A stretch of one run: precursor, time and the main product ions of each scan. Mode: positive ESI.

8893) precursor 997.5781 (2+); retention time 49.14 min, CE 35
x=939.3352 | rel=100 / x=882.5518 | rel=44 / x=1151.8065 | rel=44 / x=1553.8645 | rel=29 / x=1460.9852 | rel=29 / x=843.4360 | rel=23 / x=1152.7941 | rel=21 / x=883.1664 | rel=21 /
x=1094.7942 | rel=16 / x=898.6344 | rel=15 / x=1950.9675 | rel=14 / x=1554.9384 | rel=14 / x=1461.8699 | rel=12 / x=1264.9026 | rel=12

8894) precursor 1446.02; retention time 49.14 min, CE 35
x=1287.7085 | rel=100 / x=1416.4188 | rel=79 / x=1151.7365 | rel=54 / x=1424.6914 | rel=51 / x=1235.3423 | rel=49 / x=1390.3242 | rel=40 / x=1307.6548 | rel=31 / x=1425.7750 | rel=27 /
x=1413.3070 | rel=23 / x=1094.8276 | rel=23 / x=1315.0046 | rel=21 / x=1383.1570 | rel=21 / x=898.6351 | rel=20 / x=1414.1584 | rel=18

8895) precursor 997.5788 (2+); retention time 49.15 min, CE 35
x=939.1707 | rel=100 / x=882.5862 | rel=68 / x=1151.7615 | rel=49 / x=1554.0209 | rel=42 / x=1461.0848 | rel=34 / x=843.3978 | rel=24 / x=1094.8315 | rel=23 / x=898.7140 | rel=21 /
x=1264.8197 | rel=18 / x=1978.2864 | rel=18 / x=1096.5894 | rel=15 / x=1252.8187 | rel=15 / x=730.7708 | rel=14 / x=1975.0448 | rel=12

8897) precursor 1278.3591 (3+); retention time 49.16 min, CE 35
x=1999.0040 | rel=100 / x=1999.6981 | rel=76 / x=1930.0374 | rel=70 / x=1822.9675 | rel=65 / x=1927.7688 | rel=64 / x=1992.2911 | rel=62 / x=1966.6381 | rel=49 / x=1993.6285 | rel=49 /
x=1951.6121 | rel=49 / x=1969.4899 | rel=46 / x=1941.1366 | rel=45 / x=1503.7346 | rel=44 / x=1987.7775 | rel=37 / x=1984.4176 | rel=37

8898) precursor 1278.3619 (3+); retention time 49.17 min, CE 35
x=1922.8514 | rel=100 / x=1976.9470 | rel=43 / x=1965.0021 | rel=25 / x=1997.3816 | rel=22 / x=1972.6746 | rel=19 / x=1994.2960 | rel=17 / x=1968.5836 | rel=17 / x=1822.2086 | rel=15 /
x=1973.6498 | rel=10 / x=1951.3010 | rel=9 / x=1957.4908 | rel=8 / x=1908.5262 | rel=7 / x=1983.0574 | rel=7 / x=1959.0374 | rel=7

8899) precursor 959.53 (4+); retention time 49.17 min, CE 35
x=1993.6951 | rel=100 / x=1999.0345 | rel=68 / x=1915.9486 | rel=66 / x=1987.4851 | rel=41 / x=1989.1744 | rel=38 / x=1974.1290 | rel=36 / x=1992.2742 | rel=26 / x=1896.1288 | rel=17 /
x=1925.7068 | rel=11 / x=1946.8168 | rel=10 / x=1959.8029 | rel=10 / x=1926.3826 | rel=9 / x=1939.7416 | rel=9 / x=1782.0320 | rel=8

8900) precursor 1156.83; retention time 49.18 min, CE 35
x=1112.2822 | rel=100 / x=1118.5383 | rel=94 / x=1110.8862 | rel=86 / x=1095.0127 | rel=63 / x=1121.3646 | rel=62 / x=909.3945 | rel=60 / x=1133.4994 | rel=53 / x=1091.5347 | rel=42 /
x=1135.9159 | rel=39 / x=1139.8666 | rel=39 / x=1077.2025 | rel=38 / x=1137.0823 | rel=38 / x=1124.7987 | rel=37 / x=1141.9402 | rel=36

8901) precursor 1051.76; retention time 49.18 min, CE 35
x=796.2493 | rel=100 / x=1019.4980 | rel=79 / x=1000.6357 | rel=63 / x=981.7863 | rel=54 / x=831.7021 | rel=49 / x=1024.2153 | rel=44 / x=817.5800 | rel=41 / x=944.9504 | rel=37 /
x=564.2820 | rel=35 / x=1008.5792 | rel=34 / x=938.7736 | rel=27 / x=1004.5706 | rel=26 / x=824.3539 | rel=25 / x=928.1554 | rel=25

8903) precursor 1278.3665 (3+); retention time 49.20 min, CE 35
x=1504.0535 | rel=100 / x=1940.2780 | rel=99 / x=1977.7595 | rel=82 / x=1795.2599 | rel=67 / x=1976.6483 | rel=65 / x=1963.8270 | rel=56 / x=1953.8282 | rel=53 / x=1982.7872 | rel=51 /
x=1971.5426 | rel=45 / x=827.4885 | rel=44 / x=1989.3795 | rel=42 / x=1998.5118 | rel=39 / x=1983.7843 | rel=35 / x=1996.8678 | rel=30

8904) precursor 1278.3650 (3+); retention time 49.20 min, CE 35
x=1963.4381 | rel=100 / x=1998.8522 | rel=35 / x=1973.1466 | rel=31 / x=1986.3888 | rel=18 / x=1913.4431 | rel=15 / x=1950.5189 | rel=14 / x=1967.3870 | rel=13 / x=1980.6194 | rel=9 /
x=1978.4735 | rel=9 / x=1987.3425 | rel=8 / x=1977.1058 | rel=8 / x=1949.1757 | rel=7 / x=1972.4484 | rel=6 / x=1965.3817 | rel=6

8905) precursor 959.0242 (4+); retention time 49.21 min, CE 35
x=1504.1837 | rel=100 / x=1003.1191 | rel=80 / x=1994.3053 | rel=77 / x=1930.6688 | rel=42 / x=1197.2649 | rel=37 / x=988.3154 | rel=35 / x=1998.4447 | rel=31 / x=827.6001 | rel=29 /
x=583.3940 | rel=24 / x=1191.4684 | rel=22 / x=970.0484 | rel=16 / x=1975.2737 | rel=16 / x=1307.1464 | rel=15 / x=1154.2795 | rel=12

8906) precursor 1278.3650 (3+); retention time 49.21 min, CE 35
x=1504.1390 | rel=100 / x=1795.3788 | rel=52 / x=827.4547 | rel=25 / x=1454.5490 | rel=21 / x=988.0217 | rel=14 / x=1859.0072 | rel=12 / x=988.6993 | rel=10 / x=1495.4541 | rel=10 /
x=1731.5763 | rel=8 / x=828.5432 | rel=6 / x=1936.2333 | rel=6 / x=1939.8436 | rel=6 / x=926.6842 | rel=5 / x=1786.3243 | rel=5

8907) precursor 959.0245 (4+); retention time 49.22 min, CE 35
x=1003.0942 | rel=100 / x=1504.4569 | rel=80 / x=988.2714 | rel=69 / x=1503.8335 | rel=62 / x=1197.2849 | rel=58 / x=1191.2987 | rel=49 / x=827.4746 | rel=43 / x=1980.6013 | rel=41 /
x=583.4344 | rel=25 / x=1306.6317 | rel=25 / x=1454.5054 | rel=23 / x=1307.2677 | rel=21 / x=970.0771 | rel=19 / x=871.6020 | rel=15

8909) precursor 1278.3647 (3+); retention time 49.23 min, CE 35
x=1996.6437 | rel=100 / x=1504.0873 | rel=68 / x=1961.2335 | rel=46 / x=1998.1635 | rel=44 / x=1972.9026 | rel=37 / x=1795.3478 | rel=34 / x=1950.7888 | rel=31 / x=1966.3053 | rel=21 /
x=988.0156 | rel=20 / x=1495.2489 | rel=20 / x=1993.9349 | rel=20 / x=1988.0233 | rel=20 / x=1786.3275 | rel=20 / x=1942.9655 | rel=18

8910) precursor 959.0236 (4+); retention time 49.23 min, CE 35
x=1967.6394 | rel=100 / x=1003.0727 | rel=66 / x=1503.8695 | rel=63 / x=1504.4728 | rel=49 / x=1197.2365 | rel=46 / x=988.2312 | rel=43 / x=1973.2854 | rel=29 / x=827.5889 | rel=24 /
x=1307.0011 | rel=23 / x=1942.0719 | rel=22 / x=1191.3551 | rel=21 / x=583.4695 | rel=20 / x=871.6544 | rel=20 / x=1982.8339 | rel=14

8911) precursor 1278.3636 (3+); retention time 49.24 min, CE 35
x=1996.6146 | rel=100 / x=1990.8568 | rel=73 / x=1992.5676 | rel=21 / x=1895.3619 | rel=19 / x=1993.7904 | rel=16 / x=1903.8739 | rel=14 / x=1979.9397 | rel=13 / x=1932.5583 | rel=13 /
x=1986.2019 | rel=12 / x=1984.9626 | rel=12 / x=1969.9880 | rel=11 / x=1973.5392 | rel=10 / x=1955.4948 | rel=10 / x=1978.8004 | rel=9

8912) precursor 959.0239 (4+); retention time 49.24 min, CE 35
x=1960.1356 | rel=100 / x=1923.8259 | rel=98 / x=1992.8412 | rel=82 / x=1989.4163 | rel=67 / x=1980.1038 | rel=66 / x=1985.7048 | rel=61 / x=1967.1481 | rel=60 / x=1982.9762 | rel=58 /
x=1955.9943 | rel=58 / x=1949.3993 | rel=54 / x=1925.1594 | rel=46 / x=1940.5344 | rel=44 / x=1986.6282 | rel=43 / x=1991.7512 | rel=36

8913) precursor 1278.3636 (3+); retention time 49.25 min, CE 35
x=1504.2025 | rel=100 / x=1795.3805 | rel=41 / x=988.2886 | rel=28 / x=827.4557 | rel=23 / x=1454.6516 | rel=21 / x=1495.2916 | rel=16 / x=1994.1561 | rel=10 / x=1859.0844 | rel=8 /
x=1992.6721 | rel=8 / x=1860.1321 | rel=7 / x=1731.2423 | rel=7 / x=926.5529 | rel=7 / x=1786.2664 | rel=5 / x=828.5286 | rel=5

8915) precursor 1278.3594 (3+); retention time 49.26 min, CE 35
x=1504.2356 | rel=100 / x=1795.5027 | rel=48 / x=988.2621 | rel=35 / x=827.4785 | rel=27 / x=1454.5673 | rel=19 / x=1495.2291 | rel=12 / x=1731.3337 | rel=10 / x=1794.9017 | rel=10 /
x=1859.0144 | rel=9 / x=1503.5970 | rel=8 / x=828.4907 | rel=8 / x=1860.1661 | rel=8 / x=926.4994 | rel=8 / x=1786.2727 | rel=6

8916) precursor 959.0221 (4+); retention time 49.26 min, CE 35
x=1989.9005 | rel=100 / x=1970.6141 | rel=83 / x=1976.0448 | rel=46 / x=1979.5419 | rel=27 / x=1917.0118 | rel=25 / x=1999.8973 | rel=20 / x=1987.2673 | rel=19 / x=1993.3679 | rel=18 /
x=1920.1936 | rel=17 / x=1988.0424 | rel=17 / x=1945.0616 | rel=17 / x=1996.6478 | rel=15 / x=1964.5189 | rel=14 / x=1857.3297 | rel=14

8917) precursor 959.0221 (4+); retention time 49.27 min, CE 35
x=1003.0798 | rel=100 / x=988.1854 | rel=79 / x=1504.4869 | rel=77 / x=1503.7708 | rel=57 / x=1197.2634 | rel=46 / x=1306.9012 | rel=44 / x=827.4982 | rel=43 / x=1899.3738 | rel=41 /
x=1191.2617 | rel=35 / x=583.3893 | rel=31 / x=871.6754 | rel=20 / x=1454.8241 | rel=19 / x=1974.9674 | rel=18 / x=970.1828 | rel=18

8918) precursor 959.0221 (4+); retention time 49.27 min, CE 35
x=1504.0917 | rel=100 / x=1003.1734 | rel=83 / x=988.3625 | rel=52 / x=1307.2902 | rel=41 / x=827.5053 | rel=41 / x=1504.8788 | rel=38 / x=583.4521 | rel=29 / x=1191.2610 | rel=29 /
x=1197.6008 | rel=28 / x=871.7367 | rel=24 / x=1454.9038 | rel=18 / x=1196.9773 | rel=16 / x=1454.1851 | rel=16 / x=1495.2678 | rel=14

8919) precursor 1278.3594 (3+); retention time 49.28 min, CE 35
x=1504.2306 | rel=100 / x=1795.6754 | rel=54 / x=1504.9321 | rel=38 / x=827.4744 | rel=29 / x=988.7698 | rel=28 / x=1454.6632 | rel=18 / x=828.5262 | rel=13 / x=988.0620 | rel=12 /
x=1860.0956 | rel=10 / x=1495.2310 | rel=10 / x=1984.8235 | rel=7 / x=1731.8832 | rel=7 / x=1787.1409 | rel=6 / x=1858.9545 | rel=6

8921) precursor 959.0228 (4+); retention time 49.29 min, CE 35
x=1936.1085 | rel=100 / x=1983.7172 | rel=56 / x=1969.6171 | rel=55 / x=1940.5399 | rel=32 / x=1995.0118 | rel=25 / x=1915.8708 | rel=21 / x=1968.4396 | rel=17 / x=1992.7162 | rel=16 /
x=1954.4999 | rel=15 / x=1988.8529 | rel=15 / x=1944.7972 | rel=15 / x=1985.1637 | rel=13 / x=1956.2719 | rel=13 / x=1982.9553 | rel=13

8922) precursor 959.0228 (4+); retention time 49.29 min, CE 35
x=1003.1536 | rel=100 / x=1504.4542 | rel=98 / x=1503.7511 | rel=63 / x=988.0457 | rel=60 / x=827.4651 | rel=44 / x=988.7899 | rel=38 / x=583.3791 | rel=38 / x=871.7541 | rel=36 /
x=1197.3984 | rel=36 / x=1191.1754 | rel=36 / x=1307.3978 | rel=28 / x=1964.0227 | rel=26 / x=1306.7008 | rel=25 / x=1495.0105 | rel=24

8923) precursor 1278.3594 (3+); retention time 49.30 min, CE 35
x=1504.2277 | rel=100 / x=1795.5994 | rel=60 / x=988.3615 | rel=33 / x=827.4701 | rel=31 / x=1504.8781 | rel=26 / x=1454.7184 | rel=15 / x=1495.6814 | rel=11 / x=1995.9694 | rel=10 /
x=828.5056 | rel=10 / x=1786.6638 | rel=10 / x=1860.0082 | rel=7 / x=1858.9393 | rel=7 / x=1916.8116 | rel=5 / x=1455.4103 | rel=5

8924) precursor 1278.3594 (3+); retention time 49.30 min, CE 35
x=1978.7335 | rel=100 / x=1984.1483 | rel=46 / x=1973.5875 | rel=43 / x=1981.0173 | rel=40 / x=1999.6786 | rel=38 / x=1057.8593 | rel=33 / x=1925.3641 | rel=30 / x=1686.7777 | rel=26 /
x=1982.7562 | rel=25 / x=1896.6272 | rel=24 / x=1951.5784 | rel=23 / x=1996.7565 | rel=21 / x=1918.8400 | rel=20 / x=1943.8450 | rel=20

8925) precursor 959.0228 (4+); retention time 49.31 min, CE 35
x=1504.2106 | rel=100 / x=1003.2570 | rel=88 / x=988.3450 | rel=70 / x=1197.3120 | rel=48 / x=827.5087 | rel=43 / x=1307.0101 | rel=43 / x=1504.9208 | rel=32 / x=1191.3483 | rel=31 /
x=1984.3297 | rel=28 / x=583.4227 | rel=28 / x=871.7796 | rel=26 / x=970.2305 | rel=24 / x=1991.5593 | rel=23 / x=1995.5206 | rel=19

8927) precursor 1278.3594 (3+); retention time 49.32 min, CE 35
x=1504.2296 | rel=100 / x=1795.5984 | rel=55 / x=988.4597 | rel=37 / x=1504.9824 | rel=35 / x=827.4858 | rel=31 / x=1454.6254 | rel=21 / x=1495.4852 | rel=14 / x=1860.1014 | rel=10 /
x=828.5353 | rel=10 / x=1786.4138 | rel=10 / x=1859.1735 | rel=8 / x=1731.4211 | rel=8 / x=926.4789 | rel=7 / x=1787.2377 | rel=6

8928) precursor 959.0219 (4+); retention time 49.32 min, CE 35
x=1003.1978 | rel=100 / x=1504.1250 | rel=94 / x=988.4096 | rel=59 / x=827.5293 | rel=47 / x=1197.3358 | rel=45 / x=1307.4197 | rel=35 / x=1504.8700 | rel=32 / x=583.3920 | rel=23 /
x=1191.4932 | rel=22 / x=1454.5594 | rel=20 / x=970.2225 | rel=19 / x=871.9379 | rel=18 / x=1154.7157 | rel=16 / x=1973.8712 | rel=14

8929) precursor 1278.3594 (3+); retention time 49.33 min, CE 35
x=1979.8020 | rel=100 / x=1936.9376 | rel=42 / x=1966.8108 | rel=32 / x=1955.8323 | rel=25 / x=1970.9309 | rel=24 / x=1908.0426 | rel=23 / x=1990.5880 | rel=22 / x=1995.4208 | rel=22 /
x=1973.3948 | rel=20 / x=1991.9913 | rel=19 / x=1058.1814 | rel=19 / x=1977.6379 | rel=17 / x=1981.4988 | rel=17 / x=1985.7737 | rel=17

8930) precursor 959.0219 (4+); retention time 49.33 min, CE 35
x=1981.4437 | rel=100 / x=1991.5940 | rel=36 / x=1932.4695 | rel=34 / x=1971.2369 | rel=31 / x=1974.2957 | rel=28 / x=1966.1823 | rel=16 / x=1995.3649 | rel=15 / x=1998.5358 | rel=14 /
x=1978.6469 | rel=12 / x=1996.7714 | rel=12 / x=1907.9426 | rel=10 / x=1935.1022 | rel=9 / x=1987.1378 | rel=9 / x=1942.1365 | rel=9

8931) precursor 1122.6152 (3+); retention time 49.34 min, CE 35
x=1920.2462 | rel=100 / x=1937.2015 | rel=30 / x=1950.0344 | rel=27 / x=1915.7711 | rel=27 / x=1984.7448 | rel=23 / x=1901.0277 | rel=21 / x=1935.8524 | rel=21 / x=1981.1252 | rel=21 /
x=1971.8175 | rel=15 / x=1979.3500 | rel=15 / x=1993.0725 | rel=14 / x=1998.5658 | rel=14 / x=1969.1268 | rel=13 / x=1982.8287 | rel=12

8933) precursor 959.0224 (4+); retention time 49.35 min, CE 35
x=1991.0206 | rel=100 / x=1985.4695 | rel=76 / x=1958.3302 | rel=59 / x=1980.9783 | rel=56 / x=1978.8313 | rel=50 / x=1947.1765 | rel=27 / x=1995.1790 | rel=26 / x=1955.3964 | rel=25 /
x=1939.2454 | rel=23 / x=1970.7712 | rel=23 / x=1991.7751 | rel=22 / x=1937.9691 | rel=20 / x=1984.3929 | rel=19 / x=1957.3171 | rel=18

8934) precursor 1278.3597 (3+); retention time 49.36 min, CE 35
x=1968.8235 | rel=100 / x=1881.9835 | rel=58 / x=1976.9813 | rel=52 / x=1992.1202 | rel=39 / x=1957.6539 | rel=36 / x=1829.7816 | rel=31 / x=1943.9938 | rel=22 / x=1964.6902 | rel=21 /
x=1983.8928 | rel=21 / x=1954.6580 | rel=16 / x=1998.5902 | rel=15 / x=1992.9911 | rel=13 / x=1959.9763 | rel=12 / x=1948.5770 | rel=11

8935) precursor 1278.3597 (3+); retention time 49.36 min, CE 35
x=1504.6080 | rel=100 / x=1796.2931 | rel=89 / x=1505.3099 | rel=77 / x=827.4777 | rel=30 / x=988.4020 | rel=29 / x=1455.0750 | rel=29 / x=828.5176 | rel=25 / x=989.0524 | rel=22 /
x=1985.5831 | rel=19 / x=1787.1095 | rel=13 / x=1496.1508 | rel=13 / x=1984.3497 | rel=12 / x=1860.9832 | rel=11 / x=1960.0090 | rel=10

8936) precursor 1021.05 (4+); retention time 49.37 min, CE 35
x=1997.8175 | rel=100 / x=1977.2332 | rel=77 / x=1995.2268 | rel=56 / x=1986.6290 | rel=49 / x=1967.9158 | rel=42 / x=1984.4841 | rel=31 / x=1978.5831 | rel=29 / x=1982.7120 | rel=25 /
x=1981.7146 | rel=23 / x=1989.2712 | rel=21 / x=1953.0663 | rel=19 / x=1960.9215 | rel=15 / x=1784.9137 | rel=14 / x=1955.6130 | rel=14

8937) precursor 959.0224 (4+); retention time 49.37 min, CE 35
x=1504.9268 | rel=100 / x=1003.4739 | rel=73 / x=988.5762 | rel=56 / x=1197.5879 | rel=44 / x=1504.1757 | rel=42 / x=1191.7329 | rel=36 / x=1307.9153 | rel=30 / x=1306.9945 | rel=28 /
x=1963.0294 | rel=27 / x=827.5078 | rel=27 / x=871.9152 | rel=21 / x=583.4261 | rel=20 / x=828.5377 | rel=16 / x=1155.0143 | rel=14

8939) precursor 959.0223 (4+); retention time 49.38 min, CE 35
x=1938.3241 | rel=100 / x=1998.8303 | rel=84 / x=1983.1716 | rel=44 / x=1936.3136 | rel=44 / x=1988.0927 | rel=37 / x=1990.7112 | rel=34 / x=1966.7850 | rel=32 / x=1992.6615 | rel=29 /
x=1964.9989 | rel=25 / x=1941.9691 | rel=20 / x=1960.6554 | rel=18 / x=1937.6686 | rel=18 / x=1977.6190 | rel=18 / x=1992.0118 | rel=17

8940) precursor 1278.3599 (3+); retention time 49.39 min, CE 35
x=1505.0782 | rel=100 / x=1796.2089 | rel=53 / x=1992.5992 | rel=28 / x=1504.2354 | rel=27 / x=988.5261 | rel=23 / x=827.5305 | rel=21 / x=1455.6078 | rel=17 / x=828.4783 | rel=16 /
x=1956.9720 | rel=13 / x=989.4215 | rel=11 / x=1787.0299 | rel=9 / x=1860.0858 | rel=8 / x=1731.8505 | rel=8 / x=1990.0380 | rel=8

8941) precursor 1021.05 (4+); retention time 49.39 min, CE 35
x=1999.3917 | rel=100 / x=1940.8474 | rel=27 / x=1983.1493 | rel=20 / x=1991.5275 | rel=16 / x=1993.2253 | rel=14 / x=1954.7626 | rel=9 / x=1972.9791 | rel=9 / x=1925.5055 | rel=9 /
x=1913.6135 | rel=9 / x=1924.3263 | rel=8 / x=1923.6394 | rel=8 / x=1928.6184 | rel=7 / x=1997.3661 | rel=6 / x=1975.2345 | rel=5

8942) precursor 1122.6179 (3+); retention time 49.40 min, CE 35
x=1977.1158 | rel=100 / x=1955.5172 | rel=77 / x=1972.8059 | rel=50 / x=1964.6703 | rel=49 / x=1990.9397 | rel=47 / x=1975.4246 | rel=41 / x=1983.2133 | rel=28 / x=1967.2493 | rel=25 /
x=1921.5785 | rel=24 / x=1954.6388 | rel=24 / x=1937.9080 | rel=22 / x=1970.7844 | rel=18 / x=1984.0428 | rel=16 / x=1993.5748 | rel=15

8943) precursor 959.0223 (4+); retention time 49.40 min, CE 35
x=1003.3594 | rel=100 / x=1505.0370 | rel=73 / x=1197.5520 | rel=61 / x=1504.2181 | rel=61 / x=988.3924 | rel=54 / x=1191.5497 | rel=38 / x=827.4985 | rel=35 / x=1307.4528 | rel=30 /
x=871.9861 | rel=29 / x=583.4526 | rel=22 / x=989.1260 | rel=22 / x=1454.7529 | rel=22 / x=970.4035 | rel=21 / x=828.4896 | rel=17

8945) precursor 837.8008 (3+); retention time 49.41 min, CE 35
x=1861.8611 | rel=100 / x=1985.4994 | rel=72 / x=1980.9327 | rel=33 / x=1965.4095 | rel=22 / x=653.3721 | rel=19 / x=929.9180 | rel=18 / x=1032.5122 | rel=15 / x=1997.9994 | rel=14 /
x=1987.4874 | rel=13 / x=1926.8851 | rel=13 / x=1967.0159 | rel=13 / x=827.6120 | rel=12 / x=1991.6061 | rel=12 / x=1992.6952 | rel=12

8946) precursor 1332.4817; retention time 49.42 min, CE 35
x=1315.0784 | rel=100 / x=1230.1758 | rel=67

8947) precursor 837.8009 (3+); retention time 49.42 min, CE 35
x=930.1433 | rel=100 / x=1134.3654 | rel=72 / x=653.3667 | rel=67 / x=827.5088 | rel=64 / x=1032.6819 | rel=42 / x=1615.9636 | rel=22 / x=1615.0758 | rel=19 / x=1125.2317 | rel=17 /
x=1033.6890 | rel=14 / x=1977.6337 | rel=14 / x=842.9044 | rel=12 / x=828.6163 | rel=12 / x=635.4062 | rel=11 / x=1974.3243 | rel=10

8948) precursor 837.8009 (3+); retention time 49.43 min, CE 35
x=1991.8368 | rel=100 / x=1996.9290 | rel=52 / x=1995.3087 | rel=42 / x=1993.4714 | rel=36 / x=1978.7755 | rel=31 / x=1983.7269 | rel=27 / x=1968.8826 | rel=23 / x=1974.5286 | rel=22 /
x=1954.5983 | rel=18 / x=1971.9602 | rel=18 / x=1996.1432 | rel=18 / x=1940.6790 | rel=17 / x=1998.7545 | rel=17 / x=1949.4613 | rel=16

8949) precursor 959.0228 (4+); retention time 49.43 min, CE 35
x=1003.4014 | rel=100 / x=1504.2463 | rel=78 / x=1505.0934 | rel=54 / x=1197.6152 | rel=43 / x=988.3303 | rel=42 / x=827.5361 | rel=36 / x=1307.1078 | rel=29 / x=872.0301 | rel=28 /
x=583.4562 | rel=22 / x=1927.7019 | rel=20 / x=1454.7770 | rel=18 / x=1154.8156 | rel=17 / x=989.2374 | rel=16 / x=1307.8029 | rel=15

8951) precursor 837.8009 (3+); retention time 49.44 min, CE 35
x=1991.0676 | rel=100 / x=930.0042 | rel=72 / x=1971.6906 | rel=51 / x=1134.0880 | rel=48 / x=1997.6202 | rel=48 / x=1032.7068 | rel=46 / x=1912.4656 | rel=46 / x=1992.6051 | rel=45 /
x=653.4216 | rel=44 / x=1936.7330 | rel=44 / x=827.4529 | rel=42 / x=1983.2463 | rel=42 / x=1993.4998 | rel=41 / x=1981.7463 | rel=33

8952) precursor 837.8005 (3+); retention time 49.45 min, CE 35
x=930.1275 | rel=100 / x=1134.2838 | rel=72 / x=827.5416 | rel=56 / x=653.3483 | rel=53 / x=1032.5880 | rel=46 / x=1614.8235 | rel=26 / x=635.3825 | rel=17 / x=1125.2819 | rel=14 /
x=1615.9900 | rel=13 / x=842.9748 | rel=13 / x=933.5585 | rel=11 / x=583.4286 | rel=11 / x=828.5486 | rel=10 / x=926.5046 | rel=9

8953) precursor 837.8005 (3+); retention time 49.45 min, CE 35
x=1979.4309 | rel=100 / x=1996.1754 | rel=83 / x=1993.3981 | rel=42 / x=1991.6584 | rel=41 / x=1987.0138 | rel=33 / x=1956.9015 | rel=31 / x=1926.5072 | rel=27 / x=1965.2482 | rel=25 /
x=1986.1697 | rel=25 / x=1983.2639 | rel=23 / x=1980.8948 | rel=21 / x=1982.5668 | rel=21 / x=1887.6765 | rel=20 / x=1923.9089 | rel=20

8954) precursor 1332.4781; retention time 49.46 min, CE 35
x=1287.8547 | rel=100 / x=1142.8737 | rel=73 / x=1260.6757 | rel=71

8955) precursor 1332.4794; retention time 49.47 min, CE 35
x=1287.9094 | rel=100 / x=1289.4958 | rel=88 / x=1288.7600 | rel=34 / x=1045.6986 | rel=30 / x=840.7704 | rel=24 / x=1274.2994 | rel=23 / x=1164.8423 | rel=23 / x=1312.1105 | rel=23 /
x=1233.8556 | rel=22 / x=1152.7988 | rel=22 / x=1281.8990 | rel=20

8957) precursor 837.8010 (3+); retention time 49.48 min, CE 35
x=1985.0519 | rel=100 / x=1977.7072 | rel=91 / x=929.9479 | rel=85 / x=1973.3058 | rel=74 / x=1956.7833 | rel=49 / x=1966.4166 | rel=47 / x=1992.4075 | rel=41 / x=1968.8949 | rel=37 /
x=1971.7919 | rel=34 / x=1960.7849 | rel=29 / x=1032.7258 | rel=28 / x=1925.2787 | rel=26 / x=653.4513 | rel=23 / x=827.6191 | rel=23

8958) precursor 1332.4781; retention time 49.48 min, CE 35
x=1287.9458 | rel=100 / x=1269.3220 | rel=65 / x=1315.7052 | rel=61 / x=1316.9653 | rel=45 / x=1122.6527 | rel=43 / x=1067.5538 | rel=36

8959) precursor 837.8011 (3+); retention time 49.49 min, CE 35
x=930.1505 | rel=100 / x=653.3666 | rel=48 / x=1134.2874 | rel=43 / x=827.4854 | rel=38 / x=1032.5782 | rel=34 / x=1614.8376 | rel=19 / x=843.0613 | rel=13 / x=635.3796 | rel=12 /
x=1125.3585 | rel=11 / x=1615.9664 | rel=10 / x=1936.1949 | rel=10 / x=1943.0580 | rel=9 / x=1971.5909 | rel=9 / x=828.4987 | rel=8

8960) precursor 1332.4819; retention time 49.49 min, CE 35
x=1304.8982 | rel=100 / x=421.5895 | rel=85 / x=1176.5580 | rel=78 / x=1301.3982 | rel=59

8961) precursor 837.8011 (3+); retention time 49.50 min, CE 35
x=1969.6017 | rel=100 / x=1901.9524 | rel=90 / x=1959.8046 | rel=30 / x=1972.5768 | rel=26 / x=1956.9215 | rel=26 / x=1999.8527 | rel=26 / x=1970.7703 | rel=26 / x=1951.1278 | rel=22 /
x=1960.7445 | rel=16 / x=1998.2919 | rel=14 / x=1961.9802 | rel=13 / x=1948.3210 | rel=12 / x=1990.9504 | rel=12 / x=1954.3600 | rel=11

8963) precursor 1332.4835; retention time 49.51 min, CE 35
x=823.5786 | rel=100

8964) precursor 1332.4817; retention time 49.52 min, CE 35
x=1287.5555 | rel=100 / x=1289.7748 | rel=74 / x=1235.5312 | rel=65 / x=1043.2537 | rel=48 / x=1298.6892 | rel=47 / x=1306.9631 | rel=46 / x=1313.1792 | rel=46 / x=1303.9429 | rel=46 /
x=954.4823 | rel=44 / x=1303.2195 | rel=43

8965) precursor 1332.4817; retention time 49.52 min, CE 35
x=952.9316 | rel=100 / x=1314.4070 | rel=98 / x=1288.3043 | rel=97 / x=1257.3877 | rel=93 / x=1251.3025 | rel=85

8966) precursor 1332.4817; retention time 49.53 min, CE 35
x=1287.9841 | rel=100 / x=840.3751 | rel=33 / x=1288.7505 | rel=27 / x=1283.8140 | rel=27 / x=1176.9663 | rel=26 / x=1296.0852 | rel=21 / x=1270.3007 | rel=20

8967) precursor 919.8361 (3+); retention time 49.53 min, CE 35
x=1978.3322 | rel=100 / x=1987.3434 | rel=62 / x=1989.2931 | rel=50 / x=1994.2693 | rel=41 / x=1996.4099 | rel=34 / x=1984.9589 | rel=32 / x=1995.1656 | rel=22 / x=1986.4783 | rel=21 /
x=1972.5563 | rel=20 / x=1962.7833 | rel=20 / x=1875.5876 | rel=18 / x=1990.1639 | rel=18 / x=1953.0714 | rel=18 / x=1956.1799 | rel=18

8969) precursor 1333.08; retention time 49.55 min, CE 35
x=1287.5819 | rel=100 / x=757.2224 | rel=66

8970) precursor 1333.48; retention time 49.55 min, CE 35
x=1287.9102 | rel=100 / x=1277.3915 | rel=42 / x=1241.5161 | rel=26 / x=1314.7423 | rel=22 / x=960.9960 | rel=19

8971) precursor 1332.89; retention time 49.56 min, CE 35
x=1189.6362 | rel=100 / x=780.6411 | rel=96 / x=1238.3228 | rel=73

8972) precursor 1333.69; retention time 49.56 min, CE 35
x=1287.9323 | rel=100 / x=1289.2190 | rel=32 / x=1302.9379 | rel=29 / x=1306.8453 | rel=27 / x=1266.9747 | rel=17 / x=1263.6936 | rel=15 / x=840.5013 | rel=14 / x=1285.7510 | rel=12 /
x=1262.9768 | rel=12 / x=1235.8667 | rel=9 / x=1265.9893 | rel=9 / x=1277.1921 | rel=9 / x=1298.9558 | rel=9 / x=1280.9391 | rel=9

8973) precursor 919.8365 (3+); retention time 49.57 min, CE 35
x=1997.0652 | rel=100 / x=1980.5100 | rel=32 / x=1988.0067 | rel=28 / x=1992.8580 | rel=28 / x=1924.5735 | rel=28 / x=1944.0580 | rel=27 / x=1999.3800 | rel=26 / x=1992.1716 | rel=25 /
x=1922.1169 | rel=24 / x=1987.0673 | rel=22 / x=1984.6212 | rel=21 / x=1972.0526 | rel=19 / x=1983.3304 | rel=19 / x=1874.4139 | rel=18

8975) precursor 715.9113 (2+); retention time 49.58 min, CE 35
x=688.4510 | rel=100 / x=743.4473 | rel=84 / x=613.9794 | rel=59 / x=1139.6882 | rel=53 / x=1011.6226 | rel=42 / x=898.6069 | rel=19 / x=698.1917 | rel=14 / x=570.4518 | rel=13 /
x=478.3010 | rel=13 / x=292.1572 | rel=12 / x=605.2380 | rel=11 / x=1226.6517 | rel=10 / x=420.2637 | rel=9 / x=953.5256 | rel=9

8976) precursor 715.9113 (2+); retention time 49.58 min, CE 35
x=743.4677 | rel=100 / x=688.4667 | rel=100 / x=614.1644 | rel=88 / x=1139.7073 | rel=42 / x=1011.6152 | rel=42 / x=689.4493 | rel=28 / x=744.5375 | rel=24 / x=1012.7182 | rel=23 /
x=898.6343 | rel=23 / x=698.4705 | rel=19 / x=1140.8378 | rel=18 / x=570.5133 | rel=16 / x=292.2162 | rel=14 / x=605.3618 | rel=14

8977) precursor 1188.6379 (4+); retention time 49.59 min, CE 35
x=1304.9877 | rel=100 / x=1080.8634 | rel=28 / x=1255.9321 | rel=14 / x=1101.6772 | rel=12 / x=840.5281 | rel=11 / x=1474.3676 | rel=10 / x=1134.3390 | rel=10 / x=1512.1022 | rel=6 /
x=1512.8204 | rel=4 / x=1962.1178 | rel=4 / x=1991.5529 | rel=4 / x=1156.1643 | rel=4 / x=1173.1306 | rel=3 / x=1889.3236 | rel=3

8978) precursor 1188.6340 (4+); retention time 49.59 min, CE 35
x=1304.8247 | rel=100 / x=1985.3929 | rel=70 / x=1080.6550 | rel=29 / x=1255.8655 | rel=26 / x=840.5216 | rel=19 / x=1134.1755 | rel=14 / x=1474.4427 | rel=11 / x=1995.8595 | rel=11 /
x=1955.4918 | rel=10 / x=1101.4548 | rel=9 / x=1997.1238 | rel=9 / x=1967.8088 | rel=8 / x=1920.6940 | rel=8 / x=1306.0864 | rel=7

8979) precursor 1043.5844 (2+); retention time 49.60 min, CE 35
x=1997.6901 | rel=100 / x=1259.6877 | rel=93 / x=1977.6979 | rel=72 / x=827.4165 | rel=61 / x=1936.5105 | rel=59 / x=1939.3054 | rel=28 / x=1872.9524 | rel=19 / x=1960.5634 | rel=19 /
x=1985.1600 | rel=15 / x=1950.3226 | rel=13 / x=1971.4159 | rel=13 / x=1904.9584 | rel=12 / x=1985.8300 | rel=11 / x=1890.8373 | rel=11

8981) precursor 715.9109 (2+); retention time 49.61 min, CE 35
x=688.4365 | rel=100 / x=743.4948 | rel=77 / x=614.0387 | rel=54 / x=1011.5972 | rel=45 / x=1139.7224 | rel=42 / x=898.5673 | rel=19 / x=570.4153 | rel=15 / x=698.1763 | rel=14 /
x=605.0734 | rel=13 / x=953.5168 | rel=13 / x=292.1385 | rel=10 / x=478.3928 | rel=8 / x=420.2742 | rel=8 / x=402.3286 | rel=7

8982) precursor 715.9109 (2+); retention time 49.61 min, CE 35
x=688.4571 | rel=100 / x=743.4223 | rel=93 / x=614.1370 | rel=77 / x=1011.6343 | rel=49 / x=1139.6710 | rel=44 / x=689.4834 | rel=26 / x=744.5959 | rel=24 / x=898.5596 | rel=22 /
x=1012.7388 | rel=22 / x=1140.8158 | rel=20 / x=698.2908 | rel=18 / x=292.1333 | rel=15 / x=570.6094 | rel=14 / x=707.2642 | rel=11

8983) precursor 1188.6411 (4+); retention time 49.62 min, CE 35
x=1304.9824 | rel=100 / x=1990.3362 | rel=97 / x=1080.8409 | rel=24 / x=1474.4619 | rel=20 / x=1943.7975 | rel=19 / x=1256.0712 | rel=18 / x=1101.3875 | rel=15 / x=1977.5173 | rel=14 /
x=840.5142 | rel=13 / x=1156.2067 | rel=12 / x=1983.9855 | rel=12 / x=1995.8376 | rel=7 / x=1986.5999 | rel=7 / x=1840.5206 | rel=7

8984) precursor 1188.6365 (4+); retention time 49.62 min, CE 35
x=1304.9915 | rel=100 / x=1080.8667 | rel=29 / x=1255.9819 | rel=19 / x=840.5145 | rel=16 / x=1101.5410 | rel=13 / x=1474.4297 | rel=9 / x=1134.4167 | rel=9 / x=1156.1151 | rel=7 /
x=1993.9283 | rel=7 / x=1512.2343 | rel=5 / x=1212.3483 | rel=5 / x=1995.7303 | rel=5 / x=1512.9126 | rel=4 / x=987.6154 | rel=4

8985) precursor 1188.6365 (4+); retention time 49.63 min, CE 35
x=1305.0818 | rel=100 / x=1080.9617 | rel=30 / x=1256.0437 | rel=19 / x=840.5303 | rel=15 / x=1101.6334 | rel=11 / x=1134.3903 | rel=9 / x=1474.6075 | rel=9 / x=1156.1455 | rel=8 /
x=1512.7743 | rel=6 / x=1962.7821 | rel=5 / x=987.5992 | rel=5 / x=1151.6809 | rel=4 / x=1412.4121 | rel=4 / x=1999.2306 | rel=3

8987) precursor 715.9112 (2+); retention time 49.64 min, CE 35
x=688.4091 | rel=100 / x=743.4334 | rel=90 / x=613.9055 | rel=61 / x=1139.6670 | rel=55 / x=1011.6389 | rel=53 / x=898.6570 | rel=20 / x=698.1860 | rel=17 / x=292.1543 | rel=13 /
x=605.0982 | rel=13 / x=570.3120 | rel=13 / x=953.5322 | rel=10 / x=478.3911 | rel=10 / x=420.2777 | rel=7 / x=533.3073 | rel=7

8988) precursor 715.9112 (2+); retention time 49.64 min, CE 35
x=688.4602 | rel=100 / x=743.4275 | rel=80 / x=614.1207 | rel=68 / x=1011.6168 | rel=38 / x=1139.5950 | rel=35 / x=689.3926 | rel=26 / x=744.4446 | rel=23 / x=898.5635 | rel=23 /
x=1140.7018 | rel=22 / x=1012.6718 | rel=19 / x=605.2670 | rel=12 / x=478.3515 | rel=11 / x=707.1259 | rel=9 / x=292.1319 | rel=9

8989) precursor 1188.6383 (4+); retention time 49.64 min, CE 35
x=1304.8636 | rel=100 / x=1910.2194 | rel=32 / x=1981.2281 | rel=31 / x=1474.3229 | rel=26 / x=1255.8860 | rel=25 / x=1967.9822 | rel=22 / x=1080.7064 | rel=22 / x=1939.3381 | rel=16 /
x=1957.3788 | rel=15 / x=840.6221 | rel=14 / x=1976.0206 | rel=12 / x=1298.8815 | rel=11 / x=1975.0930 | rel=11 / x=1134.2170 | rel=11

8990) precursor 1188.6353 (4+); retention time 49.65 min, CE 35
x=1304.9583 | rel=100 / x=1080.7841 | rel=29 / x=1255.9724 | rel=21 / x=840.5416 | rel=12 / x=1134.3927 | rel=10 / x=1474.4523 | rel=8 / x=1512.8625 | rel=6 / x=1986.3959 | rel=6 /
x=1101.2651 | rel=5 / x=1101.8900 | rel=5 / x=987.5828 | rel=4 / x=1151.5288 | rel=4 / x=1933.6622 | rel=4 / x=1962.3561 | rel=4

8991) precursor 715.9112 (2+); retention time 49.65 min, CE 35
x=688.4770 | rel=100 / x=743.4523 | rel=83 / x=614.1536 | rel=74 / x=689.5214 | rel=39 / x=1139.6927 | rel=37 / x=1011.6727 | rel=34 / x=744.4811 | rel=33 / x=1140.7567 | rel=26 /
x=1012.6484 | rel=23 / x=898.6286 | rel=18 / x=707.1567 | rel=16 / x=292.1596 | rel=12 / x=420.2911 | rel=11 / x=605.3326 | rel=10

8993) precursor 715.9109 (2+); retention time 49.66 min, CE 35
x=688.4551 | rel=100 / x=743.4501 | rel=81 / x=614.0112 | rel=62 / x=1139.7269 | rel=40 / x=689.4660 | rel=40 / x=744.4497 | rel=34 / x=614.6732 | rel=33 / x=1011.6378 | rel=31 /
x=1140.7317 | rel=27 / x=1012.6511 | rel=24 / x=707.1736 | rel=21 / x=898.5579 | rel=19 / x=570.6136 | rel=16 / x=292.2501 | rel=12

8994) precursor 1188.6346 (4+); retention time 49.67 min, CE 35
x=1305.1046 | rel=100 / x=1080.9523 | rel=28 / x=1256.0435 | rel=23 / x=840.5513 | rel=13 / x=1134.4495 | rel=12 / x=1101.6094 | rel=12 / x=1512.5360 | rel=9 / x=1474.5989 | rel=8 /
x=1156.2288 | rel=6 / x=987.6069 | rel=4 / x=1212.2964 | rel=4 / x=841.6735 | rel=4 / x=1412.5024 | rel=3 / x=1987.1803 | rel=3

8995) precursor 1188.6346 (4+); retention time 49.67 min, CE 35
x=1903.8593 | rel=100 / x=1984.5549 | rel=96 / x=1911.8284 | rel=74 / x=1999.2926 | rel=65 / x=1978.5173 | rel=61 / x=1982.1252 | rel=60 / x=1908.1862 | rel=58 / x=1958.2054 | rel=50 /
x=1995.8904 | rel=40 / x=1983.4197 | rel=28 / x=1998.2435 | rel=25 / x=1962.7760 | rel=21 / x=1975.6003 | rel=18 / x=1919.0808 | rel=18

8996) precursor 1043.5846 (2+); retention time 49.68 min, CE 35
x=1932.6798 | rel=100 / x=1961.5446 | rel=37 / x=1993.4574 | rel=12 / x=1259.6366 | rel=11 / x=1967.2833 | rel=8 / x=1938.8367 | rel=7 / x=1981.5393 | rel=6 / x=1992.2408 | rel=6 /
x=1933.4744 | rel=6 / x=1941.4279 | rel=6 / x=1858.3409 | rel=5 / x=1986.3025 | rel=5 / x=1945.8492 | rel=5 / x=1971.9065 | rel=4

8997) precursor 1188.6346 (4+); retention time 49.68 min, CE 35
x=1305.2932 | rel=100 / x=1256.1532 | rel=21 / x=1080.8018 | rel=17 / x=840.5835 | rel=14 / x=1081.4395 | rel=14 / x=1134.6877 | rel=13 / x=1101.7676 | rel=12 / x=1304.6732 | rel=11 /
x=1474.6627 | rel=10 / x=1156.3330 | rel=8 / x=1959.7950 | rel=6 / x=1513.0020 | rel=5 / x=841.5410 | rel=5 / x=1987.2032 | rel=5

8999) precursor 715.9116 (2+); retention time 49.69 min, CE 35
x=688.4756 | rel=100 / x=743.4750 | rel=81 / x=614.1356 | rel=72 / x=689.4219 | rel=40 / x=1011.6506 | rel=37 / x=1139.6924 | rel=36 / x=744.4969 | rel=33 / x=1140.7874 | rel=22 /
x=1012.6165 | rel=20 / x=898.5115 | rel=19 / x=707.1885 | rel=14 / x=570.6203 | rel=14 / x=899.5476 | rel=11 / x=478.3963 | rel=11

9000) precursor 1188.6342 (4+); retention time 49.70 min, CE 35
x=1305.1123 | rel=100 / x=1080.9508 | rel=28 / x=1256.0701 | rel=21 / x=1101.6191 | rel=13 / x=840.5935 | rel=13 / x=1134.3574 | rel=13 / x=1512.4845 | rel=9 / x=1474.6483 | rel=9 /
x=1996.1100 | rel=6 / x=1212.3445 | rel=6 / x=1156.1903 | rel=5 / x=1412.3829 | rel=4 / x=1826.6661 | rel=4 / x=987.5206 | rel=3

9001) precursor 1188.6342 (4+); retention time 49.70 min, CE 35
x=1967.6160 | rel=100 / x=1917.3644 | rel=64 / x=1997.6097 | rel=61 / x=1990.7384 | rel=49 / x=1958.7346 | rel=27 / x=1992.4335 | rel=20 / x=1998.5109 | rel=19 / x=1970.9406 | rel=18 /
x=1939.6086 | rel=18 / x=1994.0123 | rel=17 / x=1964.0353 | rel=14 / x=1980.0529 | rel=14 / x=1904.4882 | rel=12 / x=1859.7228 | rel=12

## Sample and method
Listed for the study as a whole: food metagenome, blank sample
Instrument: LTQ-FT (Thermo Fisher Scientific)
Sample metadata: organism: food metagenome; food: Yogurt
Data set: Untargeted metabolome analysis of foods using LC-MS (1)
